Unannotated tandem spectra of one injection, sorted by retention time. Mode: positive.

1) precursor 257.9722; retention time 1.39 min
- 101.9435;0.083
- 134.9539;0.452
- 144.0264;0.089
- 178.9445;1.000
- 179.9443;0.203
- 179.9609;0.182
- 189.1700;0.101
- 190.1650;0.109
- 196.9560;0.177
- 212.9641;0.112

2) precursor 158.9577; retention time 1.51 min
- 97.9689;0.087
- 97.9942;0.533
- 98.9918;0.141
- 106.9978;1.000
- 108.0002;0.090
- 116.0028;0.145
- 117.9329;0.087
- 128.9480;0.154
- 136.9990;0.483
- 137.9969;0.092

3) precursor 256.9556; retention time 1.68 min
- 132.9605;0.104
- 134.9542;0.303
- 176.9511;0.143
- 177.9418;0.074
- 178.9459;1.000
- 179.9548;0.080
- 180.9402;0.127
- 188.0467;0.082
- 197.9084;0.072
- 256.9586;0.100

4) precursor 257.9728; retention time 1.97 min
- 101.9411;0.094
- 109.1008;0.096
- 134.9555;0.608
- 136.9542;0.092
- 178.9448;1.000
- 179.9581;0.101
- 196.9580;0.140
- 200.9862;0.092
- 210.1171;0.109
- 231.0401;0.092

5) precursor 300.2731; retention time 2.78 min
- 140.1401;0.074
- 162.9730;0.123
- 223.0966;0.053
- 223.9398;0.050
- 237.0588;0.040
- 240.9867;0.058
- 257.2462;0.043
- 263.7334;0.058
- 283.0819;0.042
- 300.2769;1.000

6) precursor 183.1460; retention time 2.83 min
- 97.9661;0.121
- 103.0022;0.068
- 114.9535;0.072
- 123.0126;0.071
- 135.0778;0.069
- 140.9939;0.118
- 156.1360;1.000
- 162.9731;0.095
- 165.0915;0.108
- 183.1453;0.421

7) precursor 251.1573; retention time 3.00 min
- 109.1164;0.070
- 132.0335;0.064
- 148.0360;0.068
- 177.0255;0.064
- 177.0928;0.064
- 179.0332;0.065
- 193.1606;0.066
- 233.1532;0.073
- 249.1444;0.255
- 251.1603;1.000

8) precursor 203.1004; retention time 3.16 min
- 127.0339;0.078
- 162.0520;0.075
- 162.0798;0.076
- 162.9726;0.301
- 163.0431;0.076
- 180.9956;0.084
- 195.0735;0.080
- 201.0679;0.106
- 201.1089;0.082
- 203.1029;1.000

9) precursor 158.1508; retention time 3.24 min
- 102.0897;0.173
- 106.9965;0.098
- 107.9971;0.114
- 116.9734;0.048
- 117.0038;0.045
- 128.0454;0.042
- 131.9691;0.042
- 137.0031;0.042
- 146.0061;0.070
- 158.1528;1.000

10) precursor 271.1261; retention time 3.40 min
- 123.1164;0.103
- 152.0511;0.105
- 169.0119;0.160
- 179.0638;0.116
- 184.0530;0.105
- 192.9417;0.099
- 195.0950;0.158
- 201.0820;0.097
- 269.0901;0.099
- 271.1275;1.000

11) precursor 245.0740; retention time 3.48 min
- 162.9712;1.000
- 166.9668;0.400
- 180.0490;0.400
- 180.9801;0.400
- 181.0653;0.415
- 182.9827;0.400
- 203.1084;0.561
- 204.0793;0.408
- 226.0842;0.692
- 243.1715;0.446

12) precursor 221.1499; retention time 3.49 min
- 119.0820;0.070
- 121.0296;0.071
- 141.9344;0.070
- 145.9917;0.084
- 149.0217;1.000
- 151.0050;0.094
- 177.0538;0.295
- 178.9451;0.123
- 219.1722;0.099
- 221.1506;0.096

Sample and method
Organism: Cyanobacteria
Instrument: maXis
Preparation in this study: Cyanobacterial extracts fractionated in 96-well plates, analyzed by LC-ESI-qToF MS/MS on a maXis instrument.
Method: LC-ESI-qToF MS/MS, maXis
Data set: Cyanobacteria
MassIVE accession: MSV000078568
